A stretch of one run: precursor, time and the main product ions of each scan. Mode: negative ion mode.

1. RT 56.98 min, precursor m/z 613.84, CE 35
[(614.00 37), (595.38 100), (593.90 15), (587.15 60), (575.70 26), (570.81 45), (570.08 15), (567.13 24), (558.64 23), (552.43 25), (551.72 17), (531.31 30), (529.72 26), (528.11 30), (526.94 28), (517.60 48), (452.25 16), (417.07 17)]

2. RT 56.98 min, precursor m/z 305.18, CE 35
[(287.22 100), (269.16 16), (268.27 4), (261.03 12), (259.16 5), (243.08 10), (208.95 22)]

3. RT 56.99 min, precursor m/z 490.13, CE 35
[(471.92 10), (459.59 7), (455.26 6), (454.27 100), (452.20 5), (443.45 13), (402.08 4)]

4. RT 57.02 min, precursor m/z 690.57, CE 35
[(690.80 23), (672.85 26), (672.17 100), (668.41 37), (657.97 16), (654.76 11), (651.91 14), (646.57 19), (644.13 37), (626.50 23), (618.40 17), (616.11 19), (602.77 23), (591.62 16), (562.87 28), (498.47 21), (488.01 13), (373.44 12)]

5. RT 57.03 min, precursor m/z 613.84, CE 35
[(604.62 21), (596.70 34), (595.57 100), (592.99 24), (584.55 13), (578.36 13), (577.70 44), (576.26 21), (572.05 12), (571.03 20), (569.05 13), (567.93 36), (565.63 38), (544.98 12), (534.89 27), (524.04 27), (471.19 29), (305.28 20)]

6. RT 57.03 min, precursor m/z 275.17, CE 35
[(257.25 100), (231.15 5)]

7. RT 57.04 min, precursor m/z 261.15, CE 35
[(243.12 100)]

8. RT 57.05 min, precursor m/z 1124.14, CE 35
[(1101.40 100), (1077.96 82)]

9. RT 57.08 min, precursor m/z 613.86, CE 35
[(604.00 81), (596.13 100), (577.96 53), (575.09 36), (571.26 27), (569.97 93), (567.86 20), (567.16 83), (546.29 24), (545.47 34), (541.91 23), (523.13 20), (517.16 31), (511.27 35), (497.98 36), (477.40 20), (450.53 38), (309.15 23)]

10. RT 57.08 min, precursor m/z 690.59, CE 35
[(690.77 57), (681.08 50), (673.71 15), (672.37 11), (671.16 100), (653.88 35), (646.21 44), (644.15 24), (636.23 13), (614.12 13), (601.72 36), (599.23 9), (576.23 14), (488.02 13), (432.55 13), (426.99 16), (391.17 11), (352.13 12)]

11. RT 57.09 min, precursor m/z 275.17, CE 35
[(257.14 100)]

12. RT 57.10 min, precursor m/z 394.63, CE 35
[(386.43 7), (377.09 29), (376.08 31), (367.43 17), (363.86 19), (359.21 6), (358.18 100), (356.29 18), (350.99 17), (350.30 20), (349.24 13), (348.45 16), (346.80 9), (335.52 6), (331.08 17), (323.05 10), (322.12 7), (302.19 10)]

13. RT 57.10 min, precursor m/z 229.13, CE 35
[(213.19 90), (211.03 100), (209.20 8), (185.27 49), (183.08 18), (169.05 31), (167.19 10), (113.04 5)]

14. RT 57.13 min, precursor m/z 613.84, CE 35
[(613.71 13), (595.85 15), (595.23 26), (587.77 25), (578.03 24), (577.12 47), (576.22 29), (569.83 90), (567.61 100), (565.72 27), (558.21 20), (556.35 49), (542.07 17), (517.40 59), (495.03 20), (341.16 46), (312.94 33), (254.02 14)]

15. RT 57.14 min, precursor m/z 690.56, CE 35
[(690.88 61), (673.23 37), (672.26 38), (658.26 52), (653.91 100), (644.58 29), (643.61 98), (611.95 29), (611.18 35), (605.79 50), (598.85 29), (594.18 40), (555.44 48), (442.37 67), (435.52 46), (407.16 82), (345.52 39), (218.71 40)]

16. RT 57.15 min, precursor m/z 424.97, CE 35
[(407.06 100), (406.22 15), (405.10 23), (397.40 14), (396.25 33), (394.20 18), (389.10 84), (388.23 26), (387.10 32), (386.21 26), (381.18 18), (380.31 32), (379.16 29), (362.11 13), (353.08 38), (337.00 47), (329.21 33), (235.10 25)]

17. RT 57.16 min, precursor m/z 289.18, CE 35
[(271.19 100)]

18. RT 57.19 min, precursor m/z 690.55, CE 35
[(690.57 16), (681.27 76), (672.85 100), (672.21 61), (667.72 30), (653.60 11), (646.67 21), (644.06 25), (620.96 10), (618.98 11), (612.76 26), (582.64 9), (562.61 11), (556.91 24), (492.78 11), (471.64 19), (464.86 22), (418.98 28)]

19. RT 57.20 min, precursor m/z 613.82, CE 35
[(596.75 32), (595.34 30), (590.10 19), (588.91 20), (577.93 100), (570.18 26), (566.87 18), (554.24 21), (546.06 15), (539.18 23), (538.37 14), (528.48 15), (525.79 18), (525.19 14), (509.31 22), (455.41 61), (345.04 14), (317.25 26)]

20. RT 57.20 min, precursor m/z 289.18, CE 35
[(271.18 100)]

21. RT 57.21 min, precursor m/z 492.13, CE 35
[(482.46 9), (475.08 10), (473.52 11), (464.50 7), (456.07 100), (454.26 53), (448.07 12), (447.17 21), (446.39 32), (445.32 52), (438.46 6), (432.98 12), (420.96 7), (407.13 6), (404.43 8), (397.10 7), (383.55 6), (321.86 9)]

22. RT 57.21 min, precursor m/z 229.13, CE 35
[(213.14 67), (211.07 100), (209.07 7), (202.96 11), (193.19 7), (185.05 52), (183.15 21), (169.12 13), (74.94 5)]

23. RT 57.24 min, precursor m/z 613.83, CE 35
[(604.79 38), (596.85 67), (596.15 66), (581.75 30), (577.71 63), (576.06 43), (570.74 27), (570.02 64), (567.41 58), (558.86 100), (534.36 22), (517.95 53), (430.43 21), (397.91 20), (380.98 16), (291.07 18), (284.18 18), (265.98 22)]

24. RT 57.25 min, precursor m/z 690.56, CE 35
[(690.55 51), (673.82 28), (672.72 46), (671.83 51), (654.15 33), (644.80 90), (643.93 55), (638.68 26), (623.44 53), (622.25 79), (621.48 52), (604.75 30), (586.37 100), (566.14 35), (564.04 53), (545.39 47), (434.29 31), (395.42 28)]

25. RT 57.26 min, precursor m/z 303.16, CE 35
[(285.17 100), (267.20 18)]

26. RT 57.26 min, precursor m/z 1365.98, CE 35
[(1329.88 100)]

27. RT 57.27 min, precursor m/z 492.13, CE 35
[(474.05 16), (473.25 4), (456.32 100), (455.58 14), (454.29 42), (448.31 11), (447.56 7), (446.32 21), (445.40 53), (429.32 4), (406.87 12), (309.24 4)]

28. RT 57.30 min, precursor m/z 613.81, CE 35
[(613.65 38), (610.17 22), (598.18 54), (595.98 27), (595.19 100), (585.97 36), (581.31 69), (577.35 41), (570.43 62), (569.60 35), (567.94 79), (567.17 62), (546.43 31), (545.26 77), (527.14 39), (436.89 30), (433.34 37), (244.88 31)]

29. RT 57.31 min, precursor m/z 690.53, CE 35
[(672.39 85), (671.73 16), (663.07 18), (647.12 8), (644.48 100), (636.67 29), (630.76 10), (627.96 15), (626.22 13), (613.90 41), (605.18 8), (600.15 33), (595.13 21), (592.80 10), (512.23 26), (378.21 16), (339.94 18), (224.20 8)]

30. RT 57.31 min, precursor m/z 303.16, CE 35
[(285.28 100), (267.16 20), (259.09 4)]

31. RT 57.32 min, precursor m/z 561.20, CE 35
[(544.24 46), (543.04 65), (532.44 64), (525.89 23), (524.85 80), (523.26 18), (514.82 100), (499.33 38), (498.26 85), (492.82 88), (488.41 60), (469.10 15), (415.28 37), (390.78 16), (389.42 25), (347.02 21), (279.34 31), (226.98 17)]

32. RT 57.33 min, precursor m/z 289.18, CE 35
[(271.24 100), (253.19 4)]

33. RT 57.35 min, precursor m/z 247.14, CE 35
[(229.10 100)]

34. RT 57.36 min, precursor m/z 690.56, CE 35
[(672.09 100), (667.86 64), (654.36 13), (647.97 11), (645.04 32), (643.94 35), (635.99 21), (628.07 18), (618.14 56), (605.52 24), (576.58 25), (558.23 22), (546.37 11), (542.01 38), (497.80 11), (459.71 15), (447.80 12), (412.44 13)]

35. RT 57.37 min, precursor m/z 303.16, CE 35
[(285.20 100), (267.13 11), (259.12 7)]

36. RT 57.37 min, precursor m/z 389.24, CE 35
[(375.16 13), (371.69 19), (370.93 100), (369.06 12), (354.19 14), (353.35 29), (352.27 17), (351.24 21), (347.05 21), (346.12 23), (344.97 19), (343.00 43), (342.13 20), (321.10 12), (314.27 30), (301.38 10), (292.95 20), (257.30 20)]

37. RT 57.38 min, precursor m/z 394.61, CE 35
[(377.16 25), (376.31 37), (375.23 8), (359.28 55), (358.21 100), (357.35 18), (352.26 11), (350.86 8), (349.24 7), (348.36 13), (335.41 15), (326.88 11), (321.24 9), (313.49 7), (305.11 8), (267.04 7), (239.00 8), (223.27 9)]

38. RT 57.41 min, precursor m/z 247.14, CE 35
[(229.09 100)]

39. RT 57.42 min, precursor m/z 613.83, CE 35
[(596.15 17), (595.08 17), (590.73 69), (588.30 23), (582.07 41), (578.57 25), (575.93 27), (574.16 65), (572.24 32), (568.87 17), (567.94 25), (567.21 100), (546.38 16), (518.87 36), (459.39 32), (441.09 16), (359.87 27), (207.32 17)]

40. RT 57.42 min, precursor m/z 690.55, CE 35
[(672.84 69), (671.66 100), (667.92 41), (666.79 32), (651.95 50), (647.17 95), (646.46 17), (644.71 58), (625.99 33), (623.02 37), (615.55 32), (592.37 98), (582.01 38), (565.73 30), (528.00 98), (380.01 15)]

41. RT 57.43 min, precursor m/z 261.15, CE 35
[(243.11 100), (217.24 4)]

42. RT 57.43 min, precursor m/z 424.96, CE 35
[(425.00 41), (415.54 31), (407.29 42), (406.63 77), (389.07 100), (388.20 67), (386.55 35), (381.31 66), (378.96 100), (365.15 48), (357.35 15), (341.06 13), (331.58 23), (329.10 53), (311.15 22), (291.20 14), (286.09 14), (252.14 27)]

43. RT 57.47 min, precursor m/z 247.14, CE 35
[(229.14 100)]

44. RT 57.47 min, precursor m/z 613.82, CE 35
[(613.56 11), (604.38 20), (595.14 80), (577.20 11), (569.25 32), (567.30 100), (552.11 12), (545.13 14), (530.08 12), (525.39 11), (518.17 29), (507.14 10), (464.78 13), (427.77 9), (421.28 13), (406.14 9), (329.20 15), (328.37 9)]

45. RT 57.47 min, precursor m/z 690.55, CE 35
[(673.01 17), (672.23 77), (671.03 100), (654.87 11), (654.10 10), (648.62 13), (647.24 22), (644.85 42), (643.72 12), (623.25 13), (618.08 16), (602.01 12), (592.19 25), (582.14 10), (551.28 24), (547.87 24), (492.41 10), (442.15 22)]

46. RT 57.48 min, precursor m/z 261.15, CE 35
[(243.14 100), (217.09 5)]

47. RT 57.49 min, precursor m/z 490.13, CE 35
[(473.47 5), (472.20 10), (459.60 7), (454.27 100), (444.57 6), (443.83 14), (443.08 6)]

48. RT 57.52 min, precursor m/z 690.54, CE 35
[(645.04 100), (644.15 20), (611.33 31), (599.86 16), (543.13 19), (362.15 30)]

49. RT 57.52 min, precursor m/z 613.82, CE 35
[(613.99 26), (605.09 7), (595.97 11), (595.32 21), (590.79 6), (576.69 6), (575.17 8), (570.13 28), (568.61 22), (567.61 100), (559.67 8), (551.62 8), (526.06 11), (511.25 6), (500.75 6), (455.85 8), (341.55 6), (333.40 5)]

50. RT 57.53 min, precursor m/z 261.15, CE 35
[(243.14 100)]

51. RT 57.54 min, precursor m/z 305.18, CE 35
[(287.23 100), (269.22 14), (258.93 5), (243.11 7), (227.19 9), (209.04 18)]

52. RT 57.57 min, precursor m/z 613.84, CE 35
[(605.79 23), (599.06 31), (595.61 59), (594.78 40), (578.09 30), (576.89 29), (570.20 83), (569.23 69), (567.56 95), (566.34 26), (556.43 42), (544.80 100), (539.20 56), (526.70 70), (511.36 24), (398.04 30), (384.40 30), (199.24 37)]

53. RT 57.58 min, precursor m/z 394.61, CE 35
[(382.83 9), (377.20 13), (375.98 15), (374.01 6), (359.26 43), (357.99 100), (356.23 17), (347.65 8), (337.36 5), (334.45 7), (331.07 5), (326.87 7), (323.45 4), (319.49 8), (298.74 4), (295.44 5), (278.14 5), (203.04 4)]

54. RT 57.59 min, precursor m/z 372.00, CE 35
[(355.35 6), (354.26 18), (353.29 41), (336.15 100), (287.10 6), (283.41 4)]

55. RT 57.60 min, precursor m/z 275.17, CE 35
[(257.24 100), (231.00 5)]

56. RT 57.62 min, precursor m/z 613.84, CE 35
[(604.84 25), (595.94 100), (591.54 25), (570.53 20), (569.27 19), (567.25 24), (554.90 10), (550.84 25), (530.20 10), (525.56 16), (515.30 12), (494.57 8), (491.26 8), (468.28 8), (458.89 8), (331.19 17), (313.30 7), (249.16 11)]

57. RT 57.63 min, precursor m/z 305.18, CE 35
[(287.13 100), (269.23 8), (245.12 4), (243.11 11), (227.16 6), (208.89 15), (174.83 11)]

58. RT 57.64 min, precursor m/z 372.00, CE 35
[(354.26 16), (353.29 44), (336.14 100), (327.30 5), (241.22 4)]

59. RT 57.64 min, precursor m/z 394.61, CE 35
[(377.58 23), (376.92 27), (375.99 60), (359.30 24), (358.12 100), (355.98 21), (351.02 19), (350.30 10), (348.99 82), (336.16 8), (334.34 14), (333.08 14), (331.17 21), (323.27 8), (307.34 7), (305.90 8), (281.23 12), (225.81 8)]

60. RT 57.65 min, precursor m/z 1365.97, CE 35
[(1343.00 100), (1230.38 64), (1225.75 47), (1006.41 65)]

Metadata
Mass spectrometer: LTQ-FT (Thermo Fisher Scientific)
Sample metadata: a blank or control run
Project: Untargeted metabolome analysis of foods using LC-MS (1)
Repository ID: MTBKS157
